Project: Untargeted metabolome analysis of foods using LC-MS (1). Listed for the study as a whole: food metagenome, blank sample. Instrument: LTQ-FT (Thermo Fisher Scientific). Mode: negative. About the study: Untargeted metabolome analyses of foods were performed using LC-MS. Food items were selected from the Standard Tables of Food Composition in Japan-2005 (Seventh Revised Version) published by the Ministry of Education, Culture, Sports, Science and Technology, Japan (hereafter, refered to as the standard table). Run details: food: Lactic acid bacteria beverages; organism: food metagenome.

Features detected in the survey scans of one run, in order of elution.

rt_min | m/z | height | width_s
12.61 | 519.157 | 1.6e5 | 18
12.65 | 439.077 | 1.0e5 | 58
12.65 | 891.285 | 5.2e4 | 24
12.65 | 323.099 | 4.0e4 | 18
12.65 | 729.211 | 3.8e4 | 53
12.68 | 813.193 | 5.7e4 | 18
12.68 | 711.221 | 4.4e4 | 47
12.68 | 789.171 | 3.0e4 | 20
12.71 | 404.105 | 1.6e5 | 18
12.71 | 665.215 | 4.3e4 | 48
12.74 | 746.221 | 4.4e4 | 18
12.77 | 736.136 | 2.1e5 | 9
12.77 | 491.162 | 1.6e5 | 15
12.77 | 1078.255 | 4.7e4 | 24
12.83 | 447.135 | 2.5e6 | 16
12.83 | 225.062 | 7.4e4 | 61
12.87 | 789.252 | 2.3e5 | 16
12.90 | 609.189 | 2.0e5 | 18
12.90 | 515.126 | 8.9e4 | 28
12.90 | 429.125 | 5.0e4 | 20
12.93 | 601.139 | 6.9e4 | 48
12.93 | 598.210 | 6.7e4 | 14
12.93 | 623.171 | 3.4e4 | 18
12.93 | 531.097 | 3.3e4 | 22
12.97 | 632.205 | 1.3e5 | 14
12.97 | 549.168 | 9.9e4 | 48
12.97 | 353.072 | 4.7e4 | 10
12.97 | 974.322 | 3.8e4 | 14
13.00 | 503.162 | 1.1e5 | 20
13.07 | 353.073 | 5.9e4 | 12
13.07 | 801.251 | 3.7e4 | 16
13.07 | 459.136 | 3.6e4 | 18
13.07 | 323.099 | 3.0e4 | 36
13.11 | 341.109 | 1.1e6 | 29
13.14 | 387.114 | 1.5e6 | 16
13.14 | 225.062 | 9.5e4 | 33
13.14 | 369.104 | 7.2e4 | 22
13.14 | 502.178 | 6.3e4 | 12
13.14 | 471.076 | 4.4e4 | 22
13.14 | 431.141 | 4.0e4 | 27
13.17 | 888.357 | 8.8e4 | 12
13.17 | 940.329 | 3.4e4 | 12
13.20 | 546.241 | 7.5e4 | 12
13.20 | 794.257 | 3.2e4 | 12
13.24 | 417.125 | 6.7e4 | 18
13.24 | 574.084 | 3.5e4 | 14
13.28 | 526.189 | 2.0e5 | 8
13.28 | 505.178 | 4.3e4 | 10
13.28 | 868.305 | 4.0e4 | 10
13.31 | 586.047 | 4.2e5 | 14
13.37 | 497.125 | 1.5e6 | 10
13.37 | 399.948 | 8.1e4 | 10
13.37 | 659.179 | 6.7e4 | 10
13.37 | 461.151 | 6.0e4 | 10
13.37 | 569.147 | 3.7e4 | 12
13.37 | 742.064 | 3.6e4 | 8
13.37 | 839.242 | 3.5e4 | 8
13.37 | 155.010 | 3.1e4 | 10
13.41 | 1017.316 | 4.8e4 | 8
13.41 | 623.157 | 4.1e4 | 10
13.41 | 1016.331 | 3.7e4 | 8
13.41 | 599.157 | 3.2e4 | 6
13.41 | 690.489 | 2.9e4 | 10
13.41 | 613.771 | 2.9e4 | 8
13.45 | 593.193 | 5.3e5 | 6
13.45 | 251.077 | 1.1e5 | 8
13.45 | 452.141 | 9.1e4 | 6
13.45 | 496.016 | 7.0e4 | 8
13.45 | 794.256 | 6.9e4 | 8
13.45 | 608.158 | 3.8e4 | 8
13.45 | 674.214 | 3.7e4 | 10
13.48 | 603.986 | 7.7e4 | 6
13.48 | 562.164 | 4.7e4 | 6
13.48 | 620.169 | 4.3e4 | 12
13.48 | 639.074 | 4.2e4 | 6
13.51 | 636.200 | 6.9e5 | 6
13.51 | 435.958 | 2.5e5 | 8
13.51 | 586.162 | 1.5e5 | 8
13.51 | 778.074 | 9.8e4 | 20
13.51 | 191.019 | 8.7e4 | 8
13.51 | 804.228 | 8.1e4 | 10
13.51 | 689.112 | 7.9e4 | 6
13.51 | 627.985 | 5.2e4 | 8
13.51 | 1326.396 | 4.6e4 | 8
13.51 | 780.242 | 3.0e4 | 6
13.54 | 421.003 | 4.1e4 | 10
13.58 | 533.136 | 9.0e4 | 17
13.65 | 489.146 | 1.1e5 | 13
13.72 | 571.092 | 3.8e4 | 34
13.76 | 429.125 | 1.0e5 | 24
13.76 | 447.135 | 7.2e4 | 24
13.80 | 225.062 | 8.5e4 | 9
13.87 | 387.114 | 7.5e5 | 32
13.87 | 341.109 | 5.3e5 | 50
14.01 | 225.062 | 1.0e5 | 26
14.01 | 515.125 | 6.9e4 | 17
14.01 | 502.178 | 4.1e4 | 24
14.01 | 549.167 | 3.4e4 | 300
14.05 | 470.151 | 1.8e5 | 23
14.05 | 812.267 | 5.4e4 | 21
14.08 | 377.085 | 1.6e5 | 292
14.11 | 719.202 | 1.9e5 | 103
14.11 | 379.083 | 5.1e4 | 182
14.15 | 269.088 | 3.1e5 | 13
14.19 | 729.229 | 4.7e5 | 213
14.19 | 647.204 | 4.0e4 | 28
14.23 | 683.225 | 2.3e5 | 114
14.30 | 574.084 | 5.2e4 | 45
14.30 | 439.076 | 3.6e4 | 147
14.30 | 225.062 | 3.4e4 | 20
14.37 | 736.136 | 1.3e5 | 41
14.37 | 593.193 | 9.5e4 | 88
14.37 | 1078.255 | 3.0e4 | 30
14.41 | 781.201 | 2.2e5 | 92
14.44 | 431.140 | 2.4e6 | 75
14.44 | 269.088 | 5.9e5 | 17
14.44 | 773.256 | 3.5e5 | 69
14.44 | 439.086 | 2.8e5 | 110
14.47 | 559.128 | 3.3e4 | 56
14.50 | 341.109 | 3.6e5 | 8
14.54 | 269.088 | 4.9e5 | 22
14.54 | 440.089 | 2.9e4 | 117
14.57 | 515.102 | 3.1e4 | 109
14.73 | 341.109 | 3.6e5 | 244
14.87 | 431.135 | 2.9e4 | 28
14.90 | 560.183 | 7.4e4 | 40
14.90 | 225.062 | 4.3e4 | 32
15.01 | 269.088 | 4.2e5 | 22
15.01 | 387.114 | 3.0e5 | 24
15.12 | 342.112 | 3.7e4 | 22
15.23 | 269.088 | 3.3e5 | 24
15.36 | 342.112 | 3.6e4 | 17
15.48 | 532.188 | 3.7e4 | 47
15.56 | 387.114 | 3.5e5 | 34
15.56 | 1197.380 | 3.4e4 | 52
15.60 | 225.062 | 6.1e4 | 47
15.73 | 342.112 | 3.8e4 | 187
15.76 | 269.088 | 2.3e5 | 48
15.76 | 471.135 | 2.1e5 | 37
15.76 | 813.251 | 3.9e4 | 37
15.88 | 179.056 | 5.3e4 | 24
15.91 | 225.062 | 7.4e4 | 16
16.13 | 225.062 | 7.3e4 | 10
16.35 | 179.056 | 5.8e4 | 108
16.47 | 269.088 | 1.4e5 | 22
16.90 | 225.062 | 8.7e4 | 10
17.15 | 225.062 | 8.7e4 | 33
17.15 | 179.056 | 5.6e4 | 77
17.31 | 179.056 | 4.8e4 | 40
17.38 | 179.056 | 5.9e4 | 49
17.76 | 593.193 | 8.7e4 | 32
17.86 | 225.062 | 7.9e4 | 34
17.94 | 179.056 | 4.3e4 | 52
18.02 | 225.062 | 8.0e4 | 20
18.17 | 387.114 | 4.6e5 | 175
18.39 | 225.062 | 5.5e4 | 10
18.58 | 179.056 | 3.1e4 | 10
18.61 | 269.088 | 2.1e5 | 13
18.61 | 736.135 | 1.7e5 | 8
18.61 | 574.084 | 1.1e5 | 8
18.64 | 484.052 | 7.1e4 | 6
18.68 | 269.088 | 6.2e5 | 18
18.68 | 586.047 | 1.4e5 | 8
18.71 | 435.958 | 1.3e5 | 6
18.71 | 603.986 | 6.9e4 | 6
18.75 | 1163.338 | 9.4e4 | 9
18.78 | 533.136 | 6.2e4 | 16
18.82 | 395.119 | 1.4e5 | 10
18.82 | 471.135 | 5.6e4 | 12
18.82 | 509.137 | 2.9e4 | 14
18.86 | 593.193 | 3.1e4 | 25
18.95 | 431.140 | 6.1e5 | 55
19.05 | 432.144 | 8.2e4 | 55
19.05 | 683.225 | 5.0e4 | 56
19.08 | 729.230 | 1.1e5 | 53
19.12 | 225.062 | 4.8e4 | 20
19.20 | 269.088 | 9.3e4 | 14
19.20 | 439.086 | 3.5e4 | 62
19.24 | 341.109 | 2.0e5 | 70
19.24 | 773.256 | 3.2e4 | 55
19.28 | 719.201 | 4.6e4 | 51
19.32 | 387.114 | 2.2e5 | 70
19.36 | 377.085 | 6.7e4 | 53
19.40 | 225.062 | 4.7e4 | 14
19.40 | 179.056 | 3.9e4 | 66
19.50 | 269.088 | 6.3e4 | 64
19.79 | 225.062 | 5.1e4 | 53
19.83 | 560.183 | 9.4e4 | 16
19.87 | 225.062 | 4.7e4 | 17
19.90 | 532.188 | 6.6e4 | 22
19.90 | 459.135 | 6.3e4 | 22
20.35 | 179.056 | 3.4e4 | 77
20.60 | 305.088 | 3.9e4 | 22
20.60 | 269.088 | 3.4e4 | 42
20.76 | 225.062 | 4.6e4 | 12
20.85 | 225.061 | 5.4e4 | 12
20.97 | 225.062 | 5.3e4 | 23
21.65 | 225.062 | 5.0e4 | 23
21.94 | 179.056 | 3.6e4 | 110
22.03 | 225.062 | 4.5e4 | 13
